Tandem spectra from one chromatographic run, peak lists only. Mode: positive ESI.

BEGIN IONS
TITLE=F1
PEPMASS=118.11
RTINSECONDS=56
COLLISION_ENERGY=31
72.14 100
END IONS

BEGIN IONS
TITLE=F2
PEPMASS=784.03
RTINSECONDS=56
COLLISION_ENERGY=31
271.02 5
288.98 6
324.88 100
342.86 3
486.12 30
486.75 65
504.70 6
648.74 16
666.80 7
END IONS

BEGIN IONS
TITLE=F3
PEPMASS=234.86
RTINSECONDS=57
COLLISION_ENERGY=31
72.15 3
118.08 100
179.18 3
189.20 3
191.08 2
217.01 20
END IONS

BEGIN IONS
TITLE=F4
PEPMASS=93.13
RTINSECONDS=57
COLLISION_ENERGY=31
57.14 14
75.03 100
END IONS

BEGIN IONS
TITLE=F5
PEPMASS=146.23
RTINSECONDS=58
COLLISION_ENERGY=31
60.11 15
86.08 32
87.10 100
88.07 5
104.09 83
105.12 4
111.15 3
127.20 5
128.18 99
129.03 50
130.13 3
146.12 2
END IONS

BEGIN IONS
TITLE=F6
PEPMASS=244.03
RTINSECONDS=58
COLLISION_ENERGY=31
112.18 100
END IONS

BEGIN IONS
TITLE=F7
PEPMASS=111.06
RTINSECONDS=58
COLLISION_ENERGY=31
65.02 20
82.90 100
84.29 16
93.33 13
94.97 15
END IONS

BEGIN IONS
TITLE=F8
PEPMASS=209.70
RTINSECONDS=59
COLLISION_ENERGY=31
112.11 8
123.93 7
135.08 10
139.08 37
163.02 100
164.16 19
166.03 8
167.08 36
173.08 28
179.12 6
181.10 10
182.08 8
191.09 32
191.99 36
END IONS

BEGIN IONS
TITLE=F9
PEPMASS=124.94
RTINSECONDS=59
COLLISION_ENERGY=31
57.16 6
67.10 5
68.09 10
69.11 21
79.16 11
81.19 31
83.07 12
95.92 17
97.14 63
106.02 27
107.14 100
108.21 10
108.99 4
124.98 9
END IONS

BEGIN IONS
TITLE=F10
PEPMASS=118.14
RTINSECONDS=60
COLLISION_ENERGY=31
72.12 100
END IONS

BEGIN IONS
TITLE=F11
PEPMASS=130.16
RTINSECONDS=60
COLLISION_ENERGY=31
84.10 100
112.02 19
END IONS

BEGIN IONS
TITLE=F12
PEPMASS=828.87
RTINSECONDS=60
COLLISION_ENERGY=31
325.13 65
648.51 35
666.27 43
721.71 24
762.96 29
767.17 35
810.92 100
END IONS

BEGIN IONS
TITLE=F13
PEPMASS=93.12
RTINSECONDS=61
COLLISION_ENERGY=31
57.10 7
75.16 100
END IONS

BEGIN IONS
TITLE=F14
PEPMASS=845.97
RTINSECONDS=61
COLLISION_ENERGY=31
341.05 61
358.19 30
366.85 17
443.84 18
486.56 68
541.02 15
648.81 42
666.48 10
667.30 50
723.04 49
755.92 78
810.84 100
827.21 47
828.83 51
END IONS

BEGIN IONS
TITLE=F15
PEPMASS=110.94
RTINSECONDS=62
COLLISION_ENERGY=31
55.17 17
65.07 4
67.15 13
68.16 5
69.20 48
81.11 3
82.25 26
83.15 74
84.11 4
92.24 7
93.11 100
94.15 7
94.99 3
111.24 8
END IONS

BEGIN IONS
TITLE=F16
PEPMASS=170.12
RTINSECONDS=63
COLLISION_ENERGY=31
124.10 100
152.99 23
END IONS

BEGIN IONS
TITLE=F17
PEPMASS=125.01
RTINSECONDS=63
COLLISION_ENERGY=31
68.18 9
69.22 8
79.08 3
80.14 3
81.18 17
82.21 10
83.18 5
96.15 12
97.08 100
98.22 5
106.10 9
107.14 52
108.12 4
125.05 6
END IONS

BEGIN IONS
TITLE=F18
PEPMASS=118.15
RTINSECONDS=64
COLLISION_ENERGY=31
72.14 100
100.04 7
END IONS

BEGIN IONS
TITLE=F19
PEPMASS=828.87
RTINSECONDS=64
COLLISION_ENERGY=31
288.90 53
324.57 36
325.18 10
449.33 9
486.38 82
487.11 31
643.73 21
648.77 100
666.45 12
745.75 17
809.25 51
810.39 6
END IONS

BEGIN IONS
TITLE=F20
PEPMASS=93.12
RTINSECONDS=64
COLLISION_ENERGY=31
57.15 11
75.04 100
END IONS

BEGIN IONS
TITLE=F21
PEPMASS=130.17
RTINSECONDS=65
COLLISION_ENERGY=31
84.11 100
END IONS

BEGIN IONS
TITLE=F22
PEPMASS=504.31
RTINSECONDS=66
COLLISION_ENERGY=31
247.18 15
281.14 60
282.15 27
319.14 20
357.27 19
359.38 18
374.15 100
375.09 15
390.20 27
392.04 44
393.05 44
410.38 18
415.30 34
459.13 14
END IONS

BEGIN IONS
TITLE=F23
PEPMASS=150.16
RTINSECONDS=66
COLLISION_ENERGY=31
104.09 32
133.04 100
END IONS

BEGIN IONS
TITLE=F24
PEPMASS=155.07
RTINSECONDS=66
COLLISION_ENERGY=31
107.10 8
108.10 31
109.09 28
136.10 7
137.09 100
138.07 91
END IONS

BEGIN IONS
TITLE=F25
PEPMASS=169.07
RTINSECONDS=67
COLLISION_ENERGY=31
124.08 3
126.07 5
141.04 100
142.13 6
151.09 10
152.03 26
153.00 3
END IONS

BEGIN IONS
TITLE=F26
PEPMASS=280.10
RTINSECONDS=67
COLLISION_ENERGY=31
262.17 100
END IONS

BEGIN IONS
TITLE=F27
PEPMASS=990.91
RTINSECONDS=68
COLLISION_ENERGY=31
324.38 8
394.35 36
395.73 8
486.77 31
644.62 22
648.82 100
677.26 22
806.40 27
810.69 7
827.32 14
827.94 9
925.58 10
926.50 10
927.51 22
END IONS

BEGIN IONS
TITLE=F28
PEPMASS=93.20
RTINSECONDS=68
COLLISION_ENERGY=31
57.09 8
75.05 100
END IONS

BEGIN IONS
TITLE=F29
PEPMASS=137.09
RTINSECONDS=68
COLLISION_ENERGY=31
65.09 7
73.10 5
81.24 13
88.22 2
90.22 8
94.21 4
95.10 14
100.16 6
101.13 1
108.13 6
109.20 5
109.94 2
118.99 51
137.08 100
END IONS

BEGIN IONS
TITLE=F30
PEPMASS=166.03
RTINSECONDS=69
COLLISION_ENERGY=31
131.13 2
148.97 100
END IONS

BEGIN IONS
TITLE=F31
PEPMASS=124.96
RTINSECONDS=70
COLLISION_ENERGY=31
67.13 4
68.12 8
69.08 16
79.14 11
81.22 24
82.16 11
83.19 10
96.30 11
97.14 50
98.20 5
106.14 18
107.13 100
108.15 13
125.11 7
END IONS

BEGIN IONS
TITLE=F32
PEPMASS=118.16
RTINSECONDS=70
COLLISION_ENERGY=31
72.11 100
END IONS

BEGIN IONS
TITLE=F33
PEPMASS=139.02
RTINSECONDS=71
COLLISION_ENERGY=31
69.16 2
81.19 6
83.09 9
93.18 5
95.12 9
97.14 3
110.17 5
111.12 11
121.08 100
END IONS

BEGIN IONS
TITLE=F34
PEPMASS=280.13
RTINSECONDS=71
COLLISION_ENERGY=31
262.11 100
END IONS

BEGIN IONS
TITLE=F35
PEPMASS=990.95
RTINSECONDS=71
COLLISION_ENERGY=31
324.24 21
487.07 37
648.88 100
649.52 12
766.52 24
810.84 75
818.55 11
826.37 23
864.09 13
906.77 39
907.93 20
957.02 17
972.08 78
972.94 19
END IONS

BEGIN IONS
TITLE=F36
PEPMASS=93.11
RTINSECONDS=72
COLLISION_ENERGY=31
57.11 7
75.15 100
END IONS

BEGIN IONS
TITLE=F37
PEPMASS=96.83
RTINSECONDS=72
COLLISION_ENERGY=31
55.18 51
67.03 14
68.27 5
69.19 99
79.17 100
END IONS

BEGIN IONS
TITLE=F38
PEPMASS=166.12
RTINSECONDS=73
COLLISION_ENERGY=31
120.11 3
124.14 4
148.94 100
166.16 2
END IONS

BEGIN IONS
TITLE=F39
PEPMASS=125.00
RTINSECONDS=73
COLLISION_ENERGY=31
57.18 3
68.22 6
69.17 13
79.18 4
81.14 17
82.05 6
83.17 10
96.13 9
97.13 28
98.11 5
106.19 14
107.09 100
108.10 10
125.01 6
END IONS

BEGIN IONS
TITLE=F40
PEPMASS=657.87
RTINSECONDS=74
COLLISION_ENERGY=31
344.96 25
354.51 17
411.35 12
416.38 51
417.06 46
506.69 28
524.10 22
562.09 28
567.03 20
584.20 35
608.25 26
639.33 100
640.16 38
645.43 21
END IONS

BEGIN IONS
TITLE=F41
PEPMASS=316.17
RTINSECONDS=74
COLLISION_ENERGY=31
119.12 3
137.07 100
154.06 94
280.19 2
298.14 13
END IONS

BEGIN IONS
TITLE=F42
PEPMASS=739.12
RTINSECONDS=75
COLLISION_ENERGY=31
503.71 46
530.42 100
546.83 50
576.50 48
577.51 8
647.23 35
648.73 49
703.38 19
720.14 27
721.38 23
END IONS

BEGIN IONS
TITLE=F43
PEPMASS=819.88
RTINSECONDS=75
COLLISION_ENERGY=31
409.36 19
490.93 16
492.09 41
579.30 17
596.25 17
605.73 16
655.42 18
656.22 22
671.32 17
728.55 65
737.13 100
761.47 16
766.49 52
770.49 39
END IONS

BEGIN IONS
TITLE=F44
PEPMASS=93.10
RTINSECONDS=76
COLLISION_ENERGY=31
57.08 11
75.09 100
END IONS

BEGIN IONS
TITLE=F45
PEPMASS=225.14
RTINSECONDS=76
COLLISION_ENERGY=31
208.05 100
END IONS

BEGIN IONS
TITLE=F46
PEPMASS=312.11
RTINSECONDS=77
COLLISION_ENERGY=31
276.14 5
294.11 100
END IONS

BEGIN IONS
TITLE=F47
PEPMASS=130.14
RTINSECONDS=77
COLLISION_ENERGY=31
84.05 100
END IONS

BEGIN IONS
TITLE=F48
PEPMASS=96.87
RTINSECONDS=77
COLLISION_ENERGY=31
55.24 29
67.12 14
68.12 22
69.18 100
76.12 14
79.05 72
END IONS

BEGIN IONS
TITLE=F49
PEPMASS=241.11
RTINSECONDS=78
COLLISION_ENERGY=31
84.08 22
85.18 2
98.19 3
126.18 2
128.15 29
144.19 16
158.15 2
168.13 4
196.10 100
197.12 10
213.18 5
223.11 4
224.12 5
241.19 5
END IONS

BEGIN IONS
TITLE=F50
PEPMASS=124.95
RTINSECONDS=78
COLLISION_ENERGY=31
69.13 8
81.06 5
82.12 4
83.10 2
96.19 7
97.19 12
106.16 4
107.06 100
108.12 6
125.15 3
END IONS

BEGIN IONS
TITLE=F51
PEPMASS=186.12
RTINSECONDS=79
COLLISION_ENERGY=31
140.10 19
168.33 7
169.10 100
END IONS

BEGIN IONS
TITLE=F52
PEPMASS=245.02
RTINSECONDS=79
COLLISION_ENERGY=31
113.04 100
END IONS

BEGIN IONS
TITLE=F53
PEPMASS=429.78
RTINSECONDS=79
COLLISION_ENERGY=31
186.15 19
316.12 5
337.99 4
341.18 100
342.19 11
353.17 25
370.25 4
371.10 8
384.24 4
388.15 3
397.42 3
411.12 3
412.16 3
413.15 7
END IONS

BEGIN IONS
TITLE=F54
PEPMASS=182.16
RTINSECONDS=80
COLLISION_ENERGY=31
136.08 24
163.04 3
165.01 100
END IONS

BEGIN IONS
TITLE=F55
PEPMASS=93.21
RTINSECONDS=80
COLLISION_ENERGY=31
57.09 11
75.04 100
END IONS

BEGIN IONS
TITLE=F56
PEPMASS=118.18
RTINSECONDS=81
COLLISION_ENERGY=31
58.12 3
72.11 55
76.17 4
100.07 100
END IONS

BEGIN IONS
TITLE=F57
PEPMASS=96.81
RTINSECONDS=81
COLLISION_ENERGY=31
55.17 31
68.11 18
69.16 100
79.14 82
97.03 8
END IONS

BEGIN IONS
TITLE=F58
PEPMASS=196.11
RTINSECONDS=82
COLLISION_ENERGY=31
178.02 100
179.03 7
196.05 30
END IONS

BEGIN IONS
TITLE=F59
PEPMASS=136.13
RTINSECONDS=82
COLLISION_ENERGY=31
119.01 100
END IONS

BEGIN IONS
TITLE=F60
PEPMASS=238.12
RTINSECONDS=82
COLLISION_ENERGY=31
178.12 5
192.11 9
194.09 25
195.09 3
202.10 2
220.10 100
221.10 10
END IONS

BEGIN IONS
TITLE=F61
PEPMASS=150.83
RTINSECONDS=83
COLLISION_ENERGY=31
89.19 10
93.18 10
95.21 2
100.07 2
104.14 10
105.12 3
107.09 100
109.14 24
122.09 18
123.18 38
131.98 42
133.07 61
134.03 6
END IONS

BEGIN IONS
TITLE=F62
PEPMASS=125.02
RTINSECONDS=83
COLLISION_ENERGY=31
58.13 3
67.17 3
68.29 6
69.17 27
79.05 6
81.17 20
82.15 11
83.19 8
93.02 4
96.09 9
97.11 38
107.04 100
108.13 13
125.03 15
END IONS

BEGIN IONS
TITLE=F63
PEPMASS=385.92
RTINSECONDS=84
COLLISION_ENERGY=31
134.07 8
137.10 2
232.12 3
250.07 100
END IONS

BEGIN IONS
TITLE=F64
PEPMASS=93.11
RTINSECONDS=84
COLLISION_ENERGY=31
57.09 12
75.04 100
END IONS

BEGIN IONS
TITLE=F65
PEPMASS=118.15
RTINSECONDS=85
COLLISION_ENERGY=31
72.11 100
100.11 6
END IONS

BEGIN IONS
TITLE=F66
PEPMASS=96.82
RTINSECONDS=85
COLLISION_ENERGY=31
55.10 45
56.39 3
67.12 7
69.17 81
70.17 3
79.07 100
97.04 18
END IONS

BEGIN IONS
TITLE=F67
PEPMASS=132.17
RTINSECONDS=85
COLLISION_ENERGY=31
86.25 100
END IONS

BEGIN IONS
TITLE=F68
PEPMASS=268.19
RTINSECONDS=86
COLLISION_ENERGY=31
136.04 100
END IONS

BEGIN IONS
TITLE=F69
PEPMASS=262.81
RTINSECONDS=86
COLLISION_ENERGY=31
86.17 4
132.10 100
173.08 18
187.00 18
199.83 2
212.96 6
216.11 4
217.14 9
230.88 48
234.31 3
235.15 3
244.08 11
245.05 11
249.04 4
END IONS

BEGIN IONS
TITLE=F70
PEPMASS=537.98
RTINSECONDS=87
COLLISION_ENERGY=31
245.05 100
406.03 9
406.86 39
529.06 9
END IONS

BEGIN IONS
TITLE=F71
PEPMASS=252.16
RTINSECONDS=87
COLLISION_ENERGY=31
136.09 39
137.18 3
162.09 35
163.08 3
188.09 8
192.09 12
206.07 57
207.11 6
229.23 14
234.05 100
235.14 11
243.51 3
END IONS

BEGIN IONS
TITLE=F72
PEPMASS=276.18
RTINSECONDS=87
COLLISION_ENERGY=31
145.14 5
258.12 100
END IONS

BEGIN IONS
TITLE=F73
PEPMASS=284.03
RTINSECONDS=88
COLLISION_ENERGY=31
152.18 100
END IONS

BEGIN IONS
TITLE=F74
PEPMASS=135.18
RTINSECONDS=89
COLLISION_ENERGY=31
89.11 100
END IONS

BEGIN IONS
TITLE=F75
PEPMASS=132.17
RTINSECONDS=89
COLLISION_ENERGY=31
86.14 100
END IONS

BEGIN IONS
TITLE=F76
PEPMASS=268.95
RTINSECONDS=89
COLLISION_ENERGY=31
137.10 100
END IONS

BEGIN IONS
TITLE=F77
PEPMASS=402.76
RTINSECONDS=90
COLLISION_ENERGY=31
137.11 39
268.89 91
270.41 11
271.14 100
272.15 16
299.25 6
314.31 7
329.25 36
341.21 12
358.15 8
374.23 8
384.14 8
385.09 40
386.11 6
END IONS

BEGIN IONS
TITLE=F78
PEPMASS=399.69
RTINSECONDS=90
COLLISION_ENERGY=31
164.22 86
165.08 35
235.13 33
237.20 50
238.22 32
268.04 58
321.97 39
327.24 53
328.20 32
341.70 54
356.21 47
367.81 100
381.14 71
382.29 60
END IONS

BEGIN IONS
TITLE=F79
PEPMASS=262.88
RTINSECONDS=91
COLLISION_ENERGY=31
131.23 6
132.18 100
173.08 31
174.19 6
187.00 30
204.14 19
215.95 25
217.12 17
230.00 5
230.91 60
232.12 5
236.14 6
243.93 32
245.13 17
END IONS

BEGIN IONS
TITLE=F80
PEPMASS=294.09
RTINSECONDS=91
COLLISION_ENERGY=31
276.14 100
END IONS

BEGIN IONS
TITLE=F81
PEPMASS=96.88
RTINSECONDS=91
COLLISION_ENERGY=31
55.24 51
69.00 100
END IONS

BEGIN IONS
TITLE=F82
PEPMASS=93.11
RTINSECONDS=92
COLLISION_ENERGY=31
57.12 8
75.11 100
END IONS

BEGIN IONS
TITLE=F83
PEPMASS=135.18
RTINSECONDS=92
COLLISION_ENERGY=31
89.13 100
END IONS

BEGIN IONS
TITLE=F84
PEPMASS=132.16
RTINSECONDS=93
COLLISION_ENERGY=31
86.12 100
END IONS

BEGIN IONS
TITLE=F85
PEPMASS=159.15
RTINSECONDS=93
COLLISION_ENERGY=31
99.15 100
100.12 65
117.17 10
141.04 22
END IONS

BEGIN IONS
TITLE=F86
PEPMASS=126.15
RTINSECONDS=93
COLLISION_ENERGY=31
109.16 100
END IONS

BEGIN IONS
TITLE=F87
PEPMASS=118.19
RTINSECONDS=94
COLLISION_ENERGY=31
72.10 100
END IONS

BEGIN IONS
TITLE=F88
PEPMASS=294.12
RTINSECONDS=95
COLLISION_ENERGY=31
276.13 100
END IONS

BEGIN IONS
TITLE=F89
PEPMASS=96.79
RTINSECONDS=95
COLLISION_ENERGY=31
55.19 26
67.21 6
69.11 76
79.10 100
97.12 12
END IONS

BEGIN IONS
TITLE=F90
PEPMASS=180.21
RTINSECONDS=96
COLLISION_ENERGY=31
110.09 25
133.12 38
134.10 60
135.06 38
137.08 100
138.16 10
148.00 5
149.06 4
152.15 11
161.10 9
162.10 39
163.05 55
164.94 7
180.16 42
END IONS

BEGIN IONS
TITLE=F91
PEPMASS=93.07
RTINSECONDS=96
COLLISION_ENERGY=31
57.18 11
75.07 100
END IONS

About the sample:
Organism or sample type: Rattus norvegicus
Mass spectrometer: Thermo Q Exactive Orbitrap
Study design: Study of cerebral metabolite pools in rat brain after acute cocaine injection and after withdrawal following repeated cocaine, compared with controls.
Material: brain tissue
Method: positive mode, reversed phase C18-PFP
This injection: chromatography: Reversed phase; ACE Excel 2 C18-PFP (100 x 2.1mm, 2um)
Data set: Cocaine administration and withdrawal
